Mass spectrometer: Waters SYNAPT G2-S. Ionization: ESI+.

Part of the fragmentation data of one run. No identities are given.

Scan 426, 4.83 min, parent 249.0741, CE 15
1. 118.068/26
2. 118.076/31
3. 129.071/25
4. 132.904/100
5. 133.078/38
6. 133.089/21
7. 133.930/15
8. 136.910/18
9. 143.084/15
10. 145.101/15
11. 146.037/19
12. 147.042/28
13. 149.906/67
14. 149.910/86
15. 149.961/19
16. 151.922/22
17. 151.926/58
18. 156.090/17
19. 157.103/31
20. 161.059/68
21. 167.072/42
22. 167.920/46
23. 167.990/18
24. 168.926/45
25. 173.058/35
26. 179.035/22
27. 186.068/18
28. 187.993/15
29. 190.078/24
30. 190.935/75
31. 192.100/15
32. 203.107/24
33. 207.000/17
34. 209.014/20
35. 228.063/20
36. 234.106/18

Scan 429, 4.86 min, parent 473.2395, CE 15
1. 108.052/29
2. 123.055/65
3. 124.075/23
4. 133.062/31
5. 150.987/20
6. 177.852/23
7. 180.103/52
8. 181.103/23
9. 181.108/37
10. 208.072/28
11. 209.017/29
12. 228.007/33
13. 235.097/27
14. 246.131/50
15. 252.156/23
16. 257.083/32
17. 267.055/20
18. 280.141/20
19. 292.071/30
20. 297.997/27
21. 298.074/20
22. 298.138/60
23. 298.149/66
24. 299.092/100
25. 300.099/77
26. 301.176/37
27. 303.325/27
28. 306.191/22
29. 309.112/23
30. 320.164/44
31. 329.037/43
32. 334.093/22
33. 336.805/20
34. 353.950/39
35. 374.757/28
36. 377.251/26

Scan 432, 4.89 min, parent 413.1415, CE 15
1. 128.074/27
2. 139.971/87
3. 149.039/24
4. 168.101/41
5. 180.051/30
6. 185.044/58
7. 186.110/22
8. 190.040/25
9. 197.984/26
10. 204.105/24
11. 205.001/41
12. 223.073/54
13. 223.164/21
14. 223.171/42
15. 224.112/40
16. 237.092/31
17. 237.106/64
18. 237.112/100
19. 238.117/32
20. 245.902/38
21. 246.858/46
22. 249.099/21
23. 251.274/24
24. 253.144/26
25. 256.083/37
26. 273.057/21
27. 275.993/26
28. 279.023/23
29. 279.768/23
30. 290.125/29
31. 329.035/20
32. 329.150/40
33. 333.029/26
34. 388.277/20
35. 393.169/33
36. 401.851/31

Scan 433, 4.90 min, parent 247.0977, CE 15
1. 103.054/12
2. 105.036/9
3. 105.047/9
4. 126.951/10
5. 128.060/16
6. 130.907/11
7. 131.020/9
8. 132.055/9
9. 132.904/61
10. 133.162/9
11. 133.903/12
12. 143.075/9
13. 144.001/14
14. 145.067/13
15. 148.916/12
16. 149.908/100
17. 150.905/15
18. 151.911/9
19. 151.997/11
20. 156.093/8
21. 157.972/10
22. 161.060/12
23. 162.013/9
24. 164.039/11
25. 165.068/8
26. 167.916/9
27. 170.070/17
28. 171.000/9
29. 175.124/12
30. 176.082/14
31. 179.082/9
32. 180.102/8
33. 186.100/12
34. 190.938/17
35. 203.104/8
36. 205.071/9

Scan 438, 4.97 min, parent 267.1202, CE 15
1. 108.903/8
2. 123.012/15
3. 126.052/12
4. 129.073/7
5. 131.052/6
6. 132.903/8
7. 145.030/10
8. 148.072/10
9. 151.975/7
10. 152.075/7
11. 153.018/46
12. 156.891/13
13. 164.065/8
14. 166.077/7
15. 166.933/11
16. 169.101/7
17. 172.988/14
18. 177.058/7
19. 187.034/7
20. 188.106/7
21. 188.986/7
22. 189.123/8
23. 189.990/10
24. 195.083/12
25. 199.979/9
26. 210.993/7
27. 211.113/7
28. 215.118/8
29. 216.979/7
30. 227.133/9
31. 229.057/12
32. 231.083/7
33. 247.068/6
34. 253.121/9
35. 256.308/8
36. 267.121/100

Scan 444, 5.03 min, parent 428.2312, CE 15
1. 111.080/5
2. 128.873/4
3. 148.006/4
4. 158.990/4
5. 163.076/5
6. 171.023/6
7. 174.097/9
8. 175.969/8
9. 180.104/17
10. 181.104/11
11. 184.928/4
12. 185.094/6
13. 207.144/4
14. 217.030/6
15. 217.053/4
16. 218.115/5
17. 225.876/5
18. 235.160/5
19. 235.244/5
20. 238.001/5
21. 240.941/5
22. 243.126/6
23. 249.993/6
24. 251.127/6
25. 252.169/7
26. 260.233/6
27. 269.027/5
28. 285.988/9
29. 291.103/4
30. 297.187/4
31. 302.111/4
32. 331.974/7
33. 387.212/5
34. 388.810/4
35. 411.069/4
36. 428.230/100

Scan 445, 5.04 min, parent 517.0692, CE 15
1. 160.980/25
2. 168.058/29
3. 174.001/42
4. 183.083/17
5. 186.990/22
6. 195.117/19
7. 199.022/21
8. 208.981/29
9. 209.168/100
10. 215.892/20
11. 221.059/42
12. 229.024/26
13. 229.067/19
14. 229.934/17
15. 239.115/30
16. 249.158/17
17. 255.957/19
18. 272.050/22
19. 277.142/24
20. 288.208/20
21. 325.027/27
22. 340.963/23
23. 341.035/89
24. 341.140/20
25. 342.191/24
26. 345.204/26
27. 353.119/22
28. 369.327/23
29. 369.733/23
30. 371.056/17
31. 371.109/21
32. 398.937/24
33. 415.113/47
34. 441.407/24
35. 445.241/19
36. 467.043/21

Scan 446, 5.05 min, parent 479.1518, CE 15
1. 117.034/21
2. 120.082/4
3. 134.033/5
4. 137.065/6
5. 145.025/6
6. 145.033/5
7. 146.029/5
8. 149.061/14
9. 153.018/44
10. 165.019/21
11. 177.055/41
12. 177.059/23
13. 188.111/6
14. 191.034/6
15. 195.032/11
16. 203.143/5
17. 204.037/6
18. 207.031/6
19. 219.028/21
20. 229.014/5
21. 245.204/5
22. 246.049/5
23. 264.055/5
24. 281.013/9
25. 287.161/5
26. 298.078/5
27. 303.087/100
28. 303.119/13
29. 303.156/10
30. 304.088/36
31. 320.141/5
32. 341.044/5
33. 355.086/4
34. 380.107/5
35. 409.472/9
36. 426.033/8

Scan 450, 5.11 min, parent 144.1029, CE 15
1. 129.071/100

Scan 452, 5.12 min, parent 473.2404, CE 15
1. 108.080/4
2. 121.091/3
3. 123.056/89
4. 123.099/3
5. 124.061/9
6. 124.075/7
7. 138.092/7
8. 162.090/3
9. 166.086/22
10. 167.088/3
11. 169.061/53
12. 170.061/5
13. 170.068/4
14. 172.112/3
15. 180.103/100
16. 181.100/3
17. 181.105/9
18. 217.135/3
19. 217.170/3
20. 219.012/3
21. 226.116/4
22. 226.998/3
23. 244.301/3
24. 245.162/12
25. 245.169/11
26. 283.030/4
27. 287.177/3
28. 296.123/3
29. 297.168/3
30. 298.143/8
31. 301.039/31
32. 305.186/31
33. 306.190/12
34. 411.233/3
35. 411.241/5
36. 412.244/4

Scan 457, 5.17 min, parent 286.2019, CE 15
1. 105.034/14
2. 113.910/21
3. 132.905/10
4. 134.903/21
5. 144.102/9
6. 145.066/11
7. 145.103/10
8. 147.982/12
9. 152.901/15
10. 157.898/9
11. 161.096/12
12. 164.018/8
13. 164.042/9
14. 164.874/13
15. 166.005/8
16. 166.075/12
17. 167.933/9
18. 190.932/12
19. 192.876/15
20. 194.150/11
21. 198.928/9
22. 199.022/9
23. 199.075/19
24. 201.046/9
25. 209.871/10
26. 209.878/10
27. 210.873/23
28. 215.187/100
29. 227.041/13
30. 227.886/21
31. 231.039/13
32. 236.033/11
33. 252.792/18
34. 258.805/20
35. 260.006/11
36. 282.935/15

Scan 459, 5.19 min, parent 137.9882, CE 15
1. 117.087/44
2. 117.213/100

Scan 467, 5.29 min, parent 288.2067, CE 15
1. 105.058/45
2. 111.078/46
3. 119.085/89
4. 120.049/55
5. 126.160/64
6. 129.069/66
7. 129.904/71
8. 130.083/55
9. 135.083/82
10. 135.930/70
11. 144.103/100
12. 147.161/84
13. 151.871/57
14. 156.152/59
15. 160.968/59
16. 167.059/54
17. 171.943/46
18. 176.061/57
19. 177.096/89
20. 181.790/50
21. 191.014/50
22. 197.987/46
23. 199.903/54
24. 207.067/56
25. 222.108/73
26. 228.139/52
27. 229.077/52
28. 229.194/70
29. 230.946/52
30. 231.840/50
31. 248.041/48
32. 249.060/59
33. 251.124/77
34. 259.093/46
35. 266.202/70
36. 273.044/52

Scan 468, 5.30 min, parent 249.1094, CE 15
1. 105.119/10
2. 123.110/12
3. 130.981/9
4. 131.024/24
5. 131.050/10
6. 132.904/48
7. 132.941/9
8. 133.063/9
9. 133.904/9
10. 136.933/17
11. 137.172/9
12. 147.910/10
13. 147.915/10
14. 148.909/9
15. 148.918/12
16. 149.907/100
17. 150.910/17
18. 151.921/14
19. 153.071/13
20. 154.076/14
21. 158.074/11
22. 159.999/11
23. 167.915/44
24. 169.011/18
25. 169.101/11
26. 175.039/11
27. 190.935/9
28. 192.005/9
29. 192.077/22
30. 197.998/9
31. 202.133/15
32. 205.127/15
33. 210.099/13
34. 219.076/12
35. 219.085/9
36. 223.082/11

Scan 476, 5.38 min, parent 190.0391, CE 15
1. 103.054/32
2. 107.996/85
3. 115.054/25
4. 122.016/33
5. 128.064/88
6. 129.005/29
7. 129.066/41
8. 129.073/27
9. 130.068/47
10. 131.050/46
11. 131.085/100
12. 133.066/47
13. 135.045/32
14. 146.037/28
15. 148.051/25
16. 152.904/32
17. 156.060/34
18. 156.090/42
19. 172.843/34
20. 174.065/24
21. 187.006/41
22. 188.064/27

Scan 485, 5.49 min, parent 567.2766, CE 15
1. 118.154/2
2. 197.866/3
3. 235.832/2
4. 344.361/2
5. 353.049/3
6. 354.056/4
7. 391.245/100
8. 392.249/27
9. 393.250/4
10. 426.967/2
11. 444.155/3
12. 560.014/2
13. 567.278/16

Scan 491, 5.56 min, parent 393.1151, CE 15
1. 105.070/34
2. 110.975/54
3. 114.985/40
4. 115.052/40
5. 120.082/40
6. 121.031/39
7. 133.100/40
8. 136.990/45
9. 142.078/100
10. 148.957/36
11. 149.022/47
12. 161.137/34
13. 163.094/87
14. 173.099/49
15. 177.128/53
16. 184.213/33
17. 187.021/32
18. 200.039/36
19. 204.083/53
20. 207.066/36
21. 208.991/66
22. 217.030/55
23. 218.086/47
24. 219.009/36
25. 230.120/57
26. 235.019/42
27. 236.049/53
28. 262.916/53
29. 271.059/53
30. 274.999/47
31. 287.831/38
32. 287.973/40
33. 291.099/91
34. 297.082/64
35. 299.088/38
36. 322.040/42

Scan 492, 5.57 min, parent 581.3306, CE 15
1. 183.042/17
2. 183.110/18
3. 188.011/23
4. 201.130/22
5. 203.072/19
6. 211.068/24
7. 217.150/23
8. 241.014/21
9. 242.049/17
10. 268.105/18
11. 270.157/18
12. 273.118/28
13. 295.095/21
14. 329.392/22
15. 330.137/19
16. 335.243/22
17. 344.977/18
18. 355.389/17
19. 361.681/33
20. 369.185/21
21. 369.235/24
22. 369.945/18
23. 370.240/26
24. 372.240/17
25. 383.719/29
26. 388.070/33
27. 389.280/24
28. 390.704/24
29. 405.117/21
30. 469.182/26
31. 474.266/23
32. 482.004/23
33. 544.650/17
34. 547.175/20
35. 548.776/28
36. 571.962/100

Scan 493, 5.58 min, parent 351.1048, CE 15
1. 107.052/48
2. 125.021/31
3. 125.025/77
4. 125.047/22
5. 130.081/29
6. 131.037/22
7. 131.081/40
8. 138.984/40
9. 140.950/22
10. 142.078/22
11. 147.101/56
12. 149.010/100
13. 152.033/45
14. 153.003/41
15. 153.911/32
16. 163.009/60
17. 166.133/33
18. 170.987/42
19. 171.048/26
20. 175.080/36
21. 182.976/39
22. 183.892/53
23. 187.002/22
24. 195.115/35
25. 209.049/26
26. 213.027/55
27. 220.813/36
28. 229.122/26
29. 231.076/25
30. 251.125/31
31. 257.148/26
32. 272.793/41
33. 273.992/26
34. 298.114/38
35. 311.071/27
36. 318.787/31

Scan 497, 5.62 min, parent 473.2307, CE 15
1. 105.069/6
2. 110.855/7
3. 111.047/6
4. 113.005/9
5. 121.067/7
6. 122.029/17
7. 130.086/9
8. 131.090/9
9. 142.013/7
10. 144.102/23
11. 149.102/6
12. 167.106/13
13. 180.103/12
14. 185.970/6
15. 232.080/6
16. 236.744/7
17. 243.031/7
18. 251.129/31
19. 261.761/8
20. 296.192/8
21. 297.110/7
22. 312.211/7
23. 312.219/16
24. 313.215/6
25. 369.928/6
26. 378.134/8
27. 387.828/6
28. 391.003/7
29. 408.913/11
30. 409.116/6
31. 421.925/7
32. 430.270/8
33. 435.217/7
34. 451.701/6
35. 470.510/8
36. 473.230/100

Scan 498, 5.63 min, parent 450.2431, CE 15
1. 119.017/22
2. 129.829/25
3. 144.086/20
4. 148.075/32
5. 154.119/19
6. 156.992/34
7. 179.064/14
8. 191.105/16
9. 197.026/22
10. 208.865/17
11. 216.059/18
12. 217.984/17
13. 225.161/23
14. 227.142/16
15. 244.956/14
16. 273.148/24
17. 273.158/14
18. 275.161/73
19. 276.137/30
20. 277.147/22
21. 277.177/80
22. 282.288/22
23. 297.736/14
24. 302.036/22
25. 344.909/15
26. 364.154/14
27. 371.927/15
28. 404.824/44
29. 407.685/15
30. 411.679/21
31. 413.264/31
32. 438.284/39
33. 440.966/22
34. 442.854/24
35. 450.241/100
36. 450.248/49

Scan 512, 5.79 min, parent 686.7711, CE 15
1. 141.020/33
2. 147.063/28
3. 163.091/29
4. 176.036/31
5. 208.105/47
6. 221.090/39
7. 227.096/26
8. 255.144/36
9. 265.138/47
10. 267.062/36
11. 278.085/39
12. 278.179/31
13. 301.085/39
14. 302.952/28
15. 310.177/27
16. 311.169/65
17. 313.102/48
18. 323.080/37
19. 334.093/25
20. 365.118/55
21. 389.062/39
22. 408.915/31
23. 445.712/40
24. 462.164/31
25. 510.134/25
26. 551.084/30
27. 592.269/38
28. 612.286/26
29. 615.664/47
30. 616.521/62
31. 629.258/50
32. 669.232/30
33. 669.540/31
34. 671.682/37
35. 683.171/69
36. 683.799/100

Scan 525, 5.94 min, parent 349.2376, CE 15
1. 105.069/56
2. 111.081/49
3. 119.015/40
4. 119.086/44
5. 129.067/56
6. 131.088/74
7. 132.080/45
8. 140.020/63
9. 145.101/41
10. 146.106/79
11. 147.999/51
12. 150.092/88
13. 151.060/47
14. 159.059/48
15. 171.116/66
16. 173.098/56
17. 185.113/64
18. 192.076/52
19. 217.050/53
20. 237.161/58
21. 238.099/67
22. 240.188/41
23. 243.099/48
24. 247.102/42
25. 253.196/47
26. 254.201/45
27. 255.193/42
28. 257.152/42
29. 271.204/92
30. 288.146/44
31. 299.086/100
32. 308.122/53
33. 309.138/44
34. 317.014/48
35. 319.227/60
36. 321.103/45

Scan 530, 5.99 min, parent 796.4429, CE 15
1. 184.149/45
2. 237.098/47
3. 274.084/44
4. 295.138/53
5. 303.093/39
6. 309.113/39
7. 316.125/39
8. 329.174/53
9. 350.128/39
10. 352.689/45
11. 370.668/100
12. 402.245/39
13. 419.095/45
14. 479.497/58
15. 482.203/55
16. 498.161/64
17. 527.183/74
18. 527.197/75
19. 529.160/42
20. 566.243/47
21. 569.086/86
22. 579.297/66
23. 581.323/42
24. 585.972/44
25. 592.472/74
26. 627.317/45
27. 655.157/42
28. 657.851/38
29. 688.635/69
30. 690.022/60
31. 693.868/81
32. 722.647/86
33. 740.814/40
34. 753.034/70
35. 754.082/64
36. 778.203/39

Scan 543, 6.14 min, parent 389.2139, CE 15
1. 105.068/3
2. 119.085/4
3. 123.045/3
4. 135.117/2
5. 149.099/4
6. 157.104/2
7. 158.057/2
8. 158.075/2
9. 159.040/2
10. 159.080/4
11. 166.088/2
12. 167.037/3
13. 177.098/2
14. 183.092/4
15. 187.024/2
16. 188.963/2
17. 200.071/2
18. 201.230/2
19. 204.008/2
20. 213.130/3
21. 219.040/3
22. 235.110/2
23. 253.193/2
24. 257.077/2
25. 293.138/3
26. 298.133/2
27. 303.025/2
28. 309.119/2
29. 329.186/2
30. 331.210/29
31. 333.217/3
32. 360.672/2
33. 369.107/2
34. 370.231/3
35. 373.203/3
36. 389.214/100

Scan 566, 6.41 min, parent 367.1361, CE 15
1. 105.071/15
2. 115.050/14
3. 121.091/13
4. 126.969/28
5. 137.058/13
6. 140.985/15
7. 160.994/17
8. 161.063/29
9. 171.045/24
10. 173.061/16
11. 175.075/16
12. 180.092/14
13. 180.101/15
14. 181.013/14
15. 181.099/23
16. 181.106/18
17. 193.106/13
18. 203.070/82
19. 209.090/13
20. 210.099/18
21. 212.154/15
22. 227.178/13
23. 241.120/17
24. 247.075/20
25. 247.080/18
26. 251.129/19
27. 255.174/13
28. 281.104/15
29. 288.154/29
30. 288.164/71
31. 289.166/29
32. 295.198/13
33. 299.848/100
34. 309.251/18
35. 353.245/13
36. 367.137/24

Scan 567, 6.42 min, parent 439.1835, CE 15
1. 132.080/15
2. 132.962/20
3. 134.062/17
4. 134.101/15
5. 147.999/16
6. 149.058/15
7. 149.132/16
8. 167.087/18
9. 169.102/20
10. 180.104/20
11. 195.945/16
12. 204.182/16
13. 211.116/15
14. 218.123/21
15. 229.157/23
16. 238.069/31
17. 247.112/17
18. 263.127/47
19. 263.162/77
20. 263.172/19
21. 264.158/19
22. 264.166/16
23. 265.176/20
24. 267.101/18
25. 267.159/21
26. 279.070/15
27. 283.059/15
28. 315.167/50
29. 322.770/19
30. 341.135/17
31. 341.185/22
32. 344.790/95
33. 356.106/29
34. 370.659/20
35. 394.156/18
36. 439.189/100

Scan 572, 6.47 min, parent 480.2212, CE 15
1. 103.054/7
2. 112.076/10
3. 123.045/20
4. 146.104/7
5. 149.962/6
6. 155.084/8
7. 159.082/8
8. 173.098/8
9. 180.104/6
10. 182.156/11
11. 195.159/8
12. 201.092/18
13. 201.169/9
14. 219.102/12
15. 221.776/7
16. 224.028/7
17. 243.147/15
18. 243.152/13
19. 244.144/8
20. 244.152/10
21. 256.101/7
22. 269.189/7
23. 286.146/7
24. 287.158/7
25. 287.199/8
26. 303.167/27
27. 303.177/16
28. 304.169/7
29. 304.191/100
30. 305.171/53
31. 305.195/21
32. 306.174/7
33. 306.205/9
34. 307.190/43
35. 325.796/12
36. 336.148/7

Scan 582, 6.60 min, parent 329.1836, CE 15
1. 105.070/4
2. 107.085/2
3. 115.055/3
4. 115.967/3
5. 128.065/4
6. 131.085/4
7. 133.104/4
8. 137.097/6
9. 141.135/3
10. 143.074/4
11. 143.084/3
12. 144.104/3
13. 145.066/3
14. 155.962/3
15. 157.102/7
16. 158.018/3
17. 160.051/3
18. 165.070/4
19. 169.106/3
20. 172.063/5
21. 176.127/3
22. 177.091/3
23. 178.097/3
24. 181.101/3
25. 186.981/5
26. 203.030/3
27. 204.099/3
28. 209.133/3
29. 212.099/3
30. 218.834/3
31. 222.134/3
32. 242.104/3
33. 259.210/3
34. 272.122/3
35. 291.119/3
36. 329.184/100

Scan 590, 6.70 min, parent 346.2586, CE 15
1. 105.070/87
2. 117.056/48
3. 122.072/53
4. 129.072/58
5. 134.096/53
6. 135.117/53
7. 137.023/50
8. 143.089/80
9. 148.080/51
10. 167.072/43
11. 168.134/63
12. 169.102/55
13. 170.059/73
14. 175.112/95
15. 183.070/52
16. 183.117/63
17. 187.151/95
18. 192.073/45
19. 200.069/53
20. 200.074/47
21. 204.148/47
22. 211.062/45
23. 225.131/47
24. 225.167/48
25. 239.125/53
26. 248.082/55
27. 259.168/48
28. 267.116/63
29. 267.123/57
30. 268.196/48
31. 291.242/100
32. 301.088/58
33. 305.117/53
34. 307.187/60
35. 329.170/50
36. 329.177/45

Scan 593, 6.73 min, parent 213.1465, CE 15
1. 104.049/17
2. 106.930/16
3. 114.999/19
4. 119.087/25
5. 124.964/29
6. 128.062/29
7. 129.068/20
8. 129.835/16
9. 131.091/33
10. 136.939/15
11. 138.001/20
12. 142.000/15
13. 142.823/23
14. 144.068/14
15. 146.986/21
16. 148.027/100
17. 151.029/17
18. 158.205/14
19. 161.205/14
20. 168.190/24
21. 170.832/19
22. 171.084/19
23. 171.175/14
24. 172.034/20
25. 173.965/20
26. 175.042/15
27. 177.191/14
28. 184.090/14
29. 184.792/22
30. 186.912/13
31. 189.071/14
32. 192.226/14
33. 197.041/22
34. 198.132/13
35. 208.216/23
36. 210.930/17

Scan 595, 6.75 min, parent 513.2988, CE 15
1. 130.090/35
2. 145.100/17
3. 148.078/35
4. 151.075/42
5. 161.130/20
6. 185.136/18
7. 195.014/21
8. 201.128/34
9. 235.113/18
10. 257.190/18
11. 257.226/17
12. 260.146/33
13. 261.112/41
14. 279.132/18
15. 283.247/22
16. 304.262/17
17. 319.258/18
18. 322.276/21
19. 331.802/17
20. 336.158/92
21. 337.110/17
22. 337.163/21
23. 337.200/43
24. 337.232/91
25. 339.178/59
26. 339.248/74
27. 341.171/63
28. 341.242/17
29. 390.160/17
30. 394.207/19
31. 415.204/17
32. 445.126/19
33. 455.188/30
34. 472.306/21
35. 476.186/20
36. 513.298/100

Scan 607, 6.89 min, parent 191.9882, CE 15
1. 107.084/37
2. 117.072/24
3. 129.067/22
4. 135.044/27
5. 137.060/78
6. 140.050/30
7. 145.103/37
8. 147.117/64
9. 150.105/27
10. 151.053/32
11. 153.074/57
12. 160.993/33
13. 165.071/52
14. 166.069/62
15. 178.076/100

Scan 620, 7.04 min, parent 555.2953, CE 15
1. 121.065/38
2. 121.091/34
3. 128.065/35
4. 133.084/38
5. 145.106/66
6. 149.042/35
7. 151.044/42
8. 173.133/34
9. 191.038/43
10. 193.110/47
11. 227.139/46
12. 250.135/34
13. 279.066/33
14. 296.161/39
15. 303.779/47
16. 339.270/37
17. 358.051/67
18. 361.175/47
19. 365.093/38
20. 379.250/100
21. 379.280/68
22. 380.248/38
23. 381.262/85
24. 381.299/86
25. 382.267/38
26. 395.228/48
27. 429.277/66
28. 436.308/54
29. 451.256/63
30. 459.677/70
31. 483.088/56
32. 517.285/34
33. 518.055/48
34. 518.189/37
35. 520.160/37
36. 555.301/35

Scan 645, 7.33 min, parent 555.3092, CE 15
1. 121.099/37
2. 144.104/58
3. 148.101/62
4. 161.064/32
5. 167.090/62
6. 193.019/38
7. 201.165/32
8. 213.066/33
9. 219.948/42
10. 222.232/33
11. 223.142/33
12. 224.948/40
13. 230.120/36
14. 233.190/36
15. 269.095/32
16. 275.115/44
17. 283.245/78
18. 335.182/35
19. 337.232/42
20. 337.902/38
21. 342.243/40
22. 351.160/44
23. 358.303/38
24. 359.208/43
25. 378.260/45
26. 379.243/100
27. 383.224/59
28. 396.210/37
29. 396.315/57
30. 422.194/35
31. 427.101/36
32. 457.172/33
33. 485.250/56
34. 495.310/44
35. 539.283/43
36. 541.157/41

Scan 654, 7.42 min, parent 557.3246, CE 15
1. 108.894/4
2. 109.102/8
3. 113.006/5
4. 119.029/4
5. 121.105/4
6. 142.939/54
7. 147.116/4
8. 149.096/4
9. 162.998/5
10. 193.037/4
11. 261.098/4
12. 299.020/5
13. 305.820/4
14. 311.287/4
15. 333.223/6
16. 341.217/4
17. 381.164/5
18. 383.228/7
19. 421.254/7
20. 425.132/5
21. 428.161/7
22. 431.349/9
23. 435.746/4
24. 438.297/100
25. 439.295/12
26. 439.303/13
27. 440.305/5
28. 441.181/5
29. 441.194/5
30. 441.305/4
31. 460.278/23
32. 461.287/7
33. 501.273/5
34. 527.917/5
35. 536.202/5
36. 557.328/63

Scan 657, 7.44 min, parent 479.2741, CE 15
1. 123.059/40
2. 155.988/18
3. 181.085/28
4. 187.044/30
5. 190.992/40
6. 191.056/20
7. 195.120/27
8. 203.182/43
9. 216.856/21
10. 230.011/29
11. 235.103/18
12. 253.199/38
13. 295.083/30
14. 303.150/30
15. 303.195/20
16. 304.227/20
17. 306.964/54
18. 307.168/17
19. 307.220/22
20. 315.126/30
21. 322.042/17
22. 330.150/23
23. 337.253/18
24. 348.246/19
25. 357.057/19
26. 357.909/19
27. 389.259/18
28. 397.653/36
29. 421.431/30
30. 438.287/35
31. 438.300/88
32. 439.290/27
33. 439.303/100
34. 440.303/33
35. 448.237/18
36. 461.222/23

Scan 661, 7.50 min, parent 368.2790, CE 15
1. 115.054/100
2. 157.106/72
3. 160.994/61
4. 173.134/54
5. 179.034/62
6. 195.069/41
7. 197.129/41
8. 227.014/35
9. 227.020/66
10. 237.157/46
11. 252.043/38
12. 270.805/82
13. 277.194/38
14. 279.128/49
15. 284.098/41
16. 285.223/97
17. 299.181/41
18. 300.239/69
19. 326.155/62
20. 360.358/72
21. 368.274/97

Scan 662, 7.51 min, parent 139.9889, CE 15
1. 101.037/100

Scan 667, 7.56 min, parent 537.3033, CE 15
1. 122.895/12
2. 131.090/10
3. 135.117/10
4. 153.039/10
5. 170.089/12
6. 179.032/12
7. 200.064/20
8. 223.033/8
9. 223.096/10
10. 227.126/9
11. 256.258/9
12. 261.155/8
13. 269.227/8
14. 278.829/9
15. 296.755/16
16. 296.776/9
17. 342.292/9
18. 361.228/49
19. 361.237/16
20. 363.215/16
21. 364.246/11
22. 365.228/9
23. 397.225/17
24. 404.223/8
25. 420.282/9
26. 435.193/20
27. 453.496/19
28. 462.289/9
29. 492.579/22
30. 500.221/13
31. 510.243/25
32. 516.601/9
33. 519.302/22
34. 520.224/9
35. 520.302/17
36. 537.302/100
